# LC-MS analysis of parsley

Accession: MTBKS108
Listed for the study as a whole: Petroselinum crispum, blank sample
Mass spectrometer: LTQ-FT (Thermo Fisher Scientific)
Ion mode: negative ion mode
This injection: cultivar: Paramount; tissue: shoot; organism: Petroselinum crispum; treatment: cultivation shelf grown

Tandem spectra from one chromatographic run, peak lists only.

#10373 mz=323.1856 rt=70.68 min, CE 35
305.2727	999
287.3023	822
209.1095	480
231.1955	182
265.2329	155
279.0460	138
295.1678	112
259.2275	106
235.1276	95
277.0074	48
212.9829	45
251.1833	40
303.1059	36
171.0777	32
261.2920	30
179.1688	26
221.1204	24
285.3385	23
112.9032	22
182.9406	20

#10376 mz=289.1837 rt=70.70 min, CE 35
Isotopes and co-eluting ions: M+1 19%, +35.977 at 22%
271.2303	999
273.1681	30

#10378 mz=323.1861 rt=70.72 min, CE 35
305.2741	999
287.2805	553
209.0541	268
265.1478	244
231.0298	104
279.1360	80
259.1486	66
261.1419	47
171.0654	40
247.2285	35
113.0639	31
193.1187	30
211.0981	30
227.1947	29
235.1074	29
165.1730	28
207.0533	28
295.0353	26
197.1925	26

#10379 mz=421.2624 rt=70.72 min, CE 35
357.4315	999
403.2738	922
325.1641	384
375.2812	281
321.2640	211
323.1336	153
377.2911	153
330.9363	151
341.2901	117
385.0381	100
195.0170	87
346.0219	80
257.1021	74
359.3803	74
371.6696	51
159.0302	47
333.1896	45
383.8343	41
259.0708	36
244.8817	28
175.0405	24
349.2780	22
186.9709	22
273.1360	21
241.0531	21

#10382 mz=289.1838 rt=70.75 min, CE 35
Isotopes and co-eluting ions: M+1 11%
271.2386	999
273.1839	30
245.2421	21

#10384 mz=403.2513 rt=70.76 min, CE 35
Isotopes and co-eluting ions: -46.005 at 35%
357.2585	999
339.2393	751
385.1750	597
359.2076	144
367.2681	87
388.2124	87
300.8889	57
351.1571	53
192.1510	29
196.1760	26
275.2302	26
231.0336	23
184.1599	22
370.8397	21

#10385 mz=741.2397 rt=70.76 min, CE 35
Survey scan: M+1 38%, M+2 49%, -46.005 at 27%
695.2498	999
694.4764	671
678.5120	663
572.9659	458
723.4968	412
611.2756	375
623.3249	367
680.5708	339
709.2892	332
430.7211	294
547.5596	282
674.0291	265
505.4724	225
445.4028	217
609.3885	196
483.1921	185
632.8917	181
645.3970	174
595.2278	150
607.3449	135
719.4937	133
521.2889	122
697.5295	121
242.3072	94
685.3152	81
627.5468	76
672.1058	71
577.2991	64

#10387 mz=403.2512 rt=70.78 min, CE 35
359.3228	999
341.3618	325
387.3462	84
361.2036	49
369.1624	31
263.1176	26

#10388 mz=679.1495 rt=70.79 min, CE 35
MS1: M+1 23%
635.2567	999
632.5386	56
553.1807	45
618.6151	39
541.4752	35
351.2077	34
606.8024	32
545.4872	29
376.0234	27
661.4072	25
533.2606	21

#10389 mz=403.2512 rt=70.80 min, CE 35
357.1160	999
385.3025	266
367.2887	116
257.2428	83
289.2029	58
341.3451	44
342.3973	40
370.4350	36
354.1634	30
388.2755	29
303.2363	28
361.1635	24
275.1607	22
318.0723	22
385.9114	21

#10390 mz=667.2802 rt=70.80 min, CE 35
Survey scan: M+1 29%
537.1151	999
579.0793	549
495.0959	525
620.8229	491
592.6016	431
623.4739	172
587.5034	164
604.3072	156
324.9521	151
266.9680	142
551.5893	100
477.1157	100
598.8949	90
465.3055	90
649.2209	87
621.4276	86
435.2096	79
566.5715	66
634.7891	66
506.7091	64
311.2896	57
256.1666	50
659.5588	50
463.1048	45
631.3159	44
469.4875	43
646.0757	43
488.0737	42

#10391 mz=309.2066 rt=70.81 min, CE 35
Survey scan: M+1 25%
291.3397	999
239.2171	349
273.1970	143
183.0435	114
265.1973	102
195.2193	99
171.2002	85
221.2077	83
209.1061	55
251.2839	52
228.9893	46
281.1014	38
263.1742	27
249.2150	26
185.1657	25

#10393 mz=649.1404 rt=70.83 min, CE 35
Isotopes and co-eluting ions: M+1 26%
605.2269	999
631.5099	60
272.2564	54
630.8561	37
415.1932	32
573.3939	26
375.3111	25
325.3426	21
603.5936	20

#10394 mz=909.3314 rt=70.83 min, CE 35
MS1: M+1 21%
713.3958	999
767.3690	116
861.5196	105
891.1566	36

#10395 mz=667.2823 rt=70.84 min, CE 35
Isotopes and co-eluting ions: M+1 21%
537.0728	999
579.1622	769
495.2011	345
643.6940	297
649.3665	265
621.2171	189
465.3748	188
491.0183	139
459.3132	131
623.7949	123
639.5967	105
325.2485	96
628.9728	86
551.1701	79
493.5156	75
357.1622	65
587.6580	61
277.3375	59
447.3681	57
595.1622	55
271.3239	51
453.2388	46
535.7308	46
519.4294	44
517.3891	43
341.8228	41
463.2344	39
575.3515	36

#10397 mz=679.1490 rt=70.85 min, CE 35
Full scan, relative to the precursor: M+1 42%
635.3296	999
634.6888	150
578.6929	72
607.6888	58
661.0528	51
655.0306	51
468.4362	49
645.9622	48
661.8663	38
619.4058	35
515.3594	31
633.2192	27
299.1112	25
382.3958	25
660.4427	24
538.2781	21
604.9938	21
503.0848	20

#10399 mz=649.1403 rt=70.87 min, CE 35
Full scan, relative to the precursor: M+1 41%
605.3558	999
603.5162	63
604.6221	63
374.4276	50
572.1224	35
630.8342	27
602.5912	23
337.2385	20
549.7202	20

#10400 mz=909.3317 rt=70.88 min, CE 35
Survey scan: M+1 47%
713.4212	999
861.5314	77
767.3557	66
891.1495	34

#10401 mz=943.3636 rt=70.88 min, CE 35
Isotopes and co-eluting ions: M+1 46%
587.4775	999
563.2291	918
913.3287	530
898.5787	488
564.4150	474
857.7839	445
741.5530	414
855.1672	375
907.2319	361
894.6976	355
920.3842	354
672.2979	333
835.3815	319
781.7006	312
899.3161	288
738.8228	250
842.6263	230
482.5410	202
465.2513	146
746.3436	79
849.6164	77

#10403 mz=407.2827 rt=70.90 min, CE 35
389.3951	999
361.2289	409
310.9252	227
343.3022	173
363.1588	42
329.3006	35
273.0255	25
390.1248	24
289.3233	20

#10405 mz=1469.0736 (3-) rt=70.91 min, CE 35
1450.8925	999
1425.2468	752
1296.8356	699
1141.3998	532

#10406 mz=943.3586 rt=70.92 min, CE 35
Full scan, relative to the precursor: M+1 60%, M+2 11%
798.2822	999
925.8409	417
881.4690	287
355.9566	277
773.1846	260
563.3997	214
617.4290	192
571.6406	157
779.5776	148
611.6348	141
863.5204	125
899.1941	111
843.0895	104
533.2898	56

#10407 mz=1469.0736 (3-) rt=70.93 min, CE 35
1462.8431	999
1411.4969	693

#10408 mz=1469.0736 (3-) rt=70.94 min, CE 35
1325.7263	999
1035.4263	136

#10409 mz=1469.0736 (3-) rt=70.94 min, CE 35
1483.8652	999
1425.6316	96

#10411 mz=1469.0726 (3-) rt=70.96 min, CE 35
1380.1158	999
1443.9122	717
875.5793	700
1415.4388	656
1287.3164	388
1121.2688	137
1439.3204	128

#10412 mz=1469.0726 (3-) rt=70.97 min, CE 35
1448.2946	999
1454.7778	669
646.3346	349
1326.5557	204
1038.3422	161
1451.7417	121

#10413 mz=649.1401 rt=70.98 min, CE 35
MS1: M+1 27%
606.3635	999
587.5273	159
604.2336	129
281.9211	124
483.6630	122
465.2623	104
631.5396	102
616.3093	100
632.5111	70
591.8589	68
604.9825	58
496.3622	52
607.2271	46
474.3405	45
395.4035	45
613.2661	43
299.3201	42
564.4867	41
421.1599	35
476.9943	35
243.0810	28
518.6804	25
274.1137	22
613.9825	21

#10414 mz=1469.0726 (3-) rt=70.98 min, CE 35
1037.9314	999
948.6559	394

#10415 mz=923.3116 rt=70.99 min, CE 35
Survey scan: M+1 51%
905.4187	999
727.3083	531
747.3254	512
875.3845	466
781.3585	285
887.4770	150
729.3672	123
567.4109	120
551.1968	93
699.1703	70
549.3385	64
501.3384	59
725.5544	58
775.3569	51
769.7021	50
876.6578	49
351.1053	45
813.5541	43
409.1018	41
605.3365	40
866.8004	39
355.4226	36
891.4302	35
849.3987	35
647.3907	34
637.1575	29
779.5334	29
335.9338	29

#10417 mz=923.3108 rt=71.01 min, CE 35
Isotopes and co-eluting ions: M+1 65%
905.4348	999
875.2661	549
727.4055	495
747.2505	380
781.1272	305
729.1466	164
887.2328	147
726.3040	82
699.4090	81
355.1874	77
549.3435	72
681.2110	66
519.3643	64
533.1531	59
683.3764	56
748.9835	51
329.3099	46
551.3842	37
567.0797	37
709.3734	30
425.0988	30
799.1234	29
605.3838	28
769.3756	27
853.5195	26
851.9035	23
501.5043	23

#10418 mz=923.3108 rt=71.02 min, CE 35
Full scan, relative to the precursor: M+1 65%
906.4236	999
905.3049	861
876.3353	620
747.3088	407
727.3765	321
875.3280	300
728.3425	235
748.1918	226
781.2852	217
729.3499	200
782.3658	119
501.0187	118
552.4007	117
567.1684	115
730.5095	109
519.3602	109
860.6732	74
800.5508	72
568.3147	71
888.4219	62
704.4078	55
725.2037	54
667.2427	52
550.2768	43
502.2406	42
731.4713	40
549.2127	40
687.4825	37

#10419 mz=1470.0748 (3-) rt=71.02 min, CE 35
1439.5433	999
1958.4128	793
613.2980	315

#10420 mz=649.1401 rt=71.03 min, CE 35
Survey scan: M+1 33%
606.3062	999
632.5569	204
604.3763	125
582.6044	108
377.1660	108
521.4122	105
590.3879	89
584.5392	84
527.4287	75
591.4988	68
587.2518	67
557.5180	65
475.2933	65
477.6611	52
465.4145	48
631.5229	43
614.2944	42
611.6022	36
450.4396	32
461.5628	28
507.1922	28
618.4370	28
635.3354	27
575.6546	25
303.9257	25

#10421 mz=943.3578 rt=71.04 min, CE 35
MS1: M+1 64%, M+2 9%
900.4901	999
925.5912	881
749.4622	411
830.5666	341
851.8493	316
857.3949	313
660.2694	242
576.6255	192
589.1935	166
772.7637	160
671.4581	121
908.4779	116
912.6031	110
740.1398	83
902.5010	56
695.4376	50

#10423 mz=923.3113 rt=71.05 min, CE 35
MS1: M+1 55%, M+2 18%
906.3291	999
876.3651	389
748.3130	385
728.2757	320
905.2800	232
782.3976	192
747.2838	155
730.4554	149
727.1829	138
875.4211	129
568.3120	103
567.2943	84
519.9907	79
888.3359	70
712.5989	64
781.2115	63
352.0043	50
880.5730	44
700.3057	41
698.5079	41
815.8208	38
354.9754	37
777.5717	37
550.3140	37
551.0044	35
408.9292	33
729.2988	32
861.1718	28

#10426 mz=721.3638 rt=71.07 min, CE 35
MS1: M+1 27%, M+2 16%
675.2553	999
397.2918	301
702.3854	85
314.3844	62
495.5370	61
633.0471	58
535.3640	58
677.4102	50
703.3660	44
656.8513	42
671.2965	38
569.0558	33
371.1082	32
636.5527	31
685.7206	30
383.0914	28
401.1984	27
633.6564	27
625.4122	26
596.7296	26
595.5740	22

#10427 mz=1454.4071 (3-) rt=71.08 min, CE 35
1429.1669	999
1439.0848	966
1295.7482	909
1433.5453	625
1432.8837	500
1310.1938	331
1424.6620	291
1943.8805	249
1351.2750	230
1285.9886	198
1944.5536	184
1965.8210	152
1423.0555	141
1427.2854	121
1423.6708	111
1362.9407	107
1829.3508	104
1418.8456	102
1310.8420	92
1935.0012	80
1219.3462	62
1391.0710	61
1966.5780	60
1425.4697	58
1304.7023	57
1838.2186	57
1356.9930	56
1295.0356	56

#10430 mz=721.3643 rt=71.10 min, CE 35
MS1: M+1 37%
675.2993	999
699.3250	93
677.5031	82
397.2279	77
703.6438	70
647.3572	64
445.4680	57
471.3170	55
645.0570	54
656.9496	33
389.1909	28
549.4004	23
391.2098	22
689.3588	21

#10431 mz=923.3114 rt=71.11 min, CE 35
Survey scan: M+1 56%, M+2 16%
907.3068	999
877.3457	463
748.7123	350
729.2780	275
728.4225	201
906.4216	161
749.4520	141
727.5679	123
569.2671	101
730.2051	96
902.9964	92
800.3137	82
568.1769	80
783.0460	79
731.1518	77
699.1363	65
551.2529	64
505.3278	62
708.7416	51
894.4499	47
553.4234	43
889.2341	42
908.1655	41
663.2232	41
595.6830	40
833.3566	40
881.6811	39
571.4866	38

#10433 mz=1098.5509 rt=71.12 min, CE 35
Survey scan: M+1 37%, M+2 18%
1080.4824	999
967.7455	597
557.3424	541
1071.3807	529
796.3209	524
824.6813	475
760.4350	363
1064.2393	359
986.6040	163

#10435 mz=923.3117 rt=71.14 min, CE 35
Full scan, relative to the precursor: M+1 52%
907.4620	999
906.6857	454
877.3238	435
729.3755	400
749.2538	327
748.2324	275
876.2277	156
731.3470	146
889.1193	137
728.4056	110
782.2505	102
783.3312	87
845.2502	74
727.7200	72
771.4787	69
575.5153	66
568.4000	66
534.2217	60
520.6102	57
742.3626	56
552.3713	56
341.3045	53
550.3045	53
857.2021	51
801.4003	49
356.4121	49
730.2680	43
700.7075	40

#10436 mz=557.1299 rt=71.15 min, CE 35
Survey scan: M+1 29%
513.1893	999
511.3700	77
483.4213	66
469.3034	28
539.3283	27
429.2747	26
538.7010	24

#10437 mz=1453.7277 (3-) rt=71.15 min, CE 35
1433.1063	999
1429.0526	600
1295.5841	560
1439.0430	428
1943.7260	250
1423.1508	166
1310.2137	159
1418.8385	137
1424.9406	119
1829.2375	107
1427.5767	102
1838.3557	86
1965.9845	82
1433.9650	71
1351.1843	68
1424.1001	67
1285.7932	53
1289.7627	52
1209.0850	46
1851.3313	45
1426.8386	39
640.3452	37
1362.7448	36
1410.0145	34
1257.7996	34
1814.0297	33
1594.0663	32
1437.7311	31

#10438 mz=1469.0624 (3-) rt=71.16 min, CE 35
1290.7195	999
869.9765	337
1160.9559	182
711.6235	140

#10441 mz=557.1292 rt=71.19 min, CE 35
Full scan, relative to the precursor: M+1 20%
513.1627	999
348.9626	51
538.2418	45
451.3154	32
290.9787	28
261.0472	27
529.4983	24
256.3100	22
347.3818	22
461.3215	21

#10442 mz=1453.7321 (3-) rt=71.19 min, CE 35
1433.2032	999
1439.1035	882
1429.1826	802
1295.5852	653
1296.1946	301
1424.7112	276
1310.4453	215
1423.1818	195
1944.0320	185
1351.1324	180
1829.2527	152
1289.7368	128
1427.2858	121
1362.8313	111
1965.9449	106
1286.1252	83
1328.2467	80
1944.6584	70
1356.5471	67
1285.4900	62
1838.3435	58
1943.4254	54
1434.2563	54
1418.7894	51
1431.8827	45
1935.1193	41
1928.8734	41
1578.9564	39

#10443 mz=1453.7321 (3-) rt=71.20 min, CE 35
1433.2341	999
1295.6338	862
1428.9000	664
1438.9283	489
1423.0377	260
1943.8646	221
1310.2358	204
1350.9159	126
1829.2152	122
1965.9690	107
1327.9412	101
1289.7468	88
1838.0394	78
1355.7986	69
1365.5339	69
1285.5146	61
1427.1929	59
1434.0472	56
1950.7819	54
1419.4852	51
1377.3381	49
1424.1960	48
1296.4082	47
1851.1077	44
1425.0292	44
1362.8906	43
1934.7506	39
1213.5316	37

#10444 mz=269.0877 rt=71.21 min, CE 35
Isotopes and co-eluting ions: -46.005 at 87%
223.0637	999
251.0329	566
225.0246	342
269.0886	110
201.1192	76
227.2020	56
183.1418	53
224.0730	52
207.1709	51
151.0969	44
185.0575	40
197.0799	36
181.0332	31
213.0695	28
196.0508	27
169.0831	23
159.0164	22

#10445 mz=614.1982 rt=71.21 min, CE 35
245.1328	999
595.6168	869
317.2303	864
578.2645	859
325.3897	728
335.2552	724
597.1035	576
306.2328	568
304.1884	562
305.0703	560
407.4481	507
242.8699	506
581.0504	446
449.4697	425
506.5855	420
537.2609	411
433.1665	409
397.1884	395
534.4121	383
442.3856	350
566.7718	333
593.4910	330
568.7852	298
291.1105	288
604.6423	280
596.3974	265
569.5246	263
299.1926	254

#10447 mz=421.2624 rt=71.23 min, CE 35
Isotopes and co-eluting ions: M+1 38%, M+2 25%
357.3336	999
402.8773	269
375.3136	252
339.3917	190
289.1301	168
349.3651	167
393.1889	165
325.0719	161
377.0059	143
385.1216	85
363.2152	75
353.0997	62
415.3767	56
337.1444	51
307.1224	46
325.7041	45
375.9180	44
361.1343	42
268.9815	40
351.4279	38
264.0639	37
331.2392	34
359.1017	33
246.7798	32
185.0581	31
283.2715	30
357.9670	28
401.0871	26
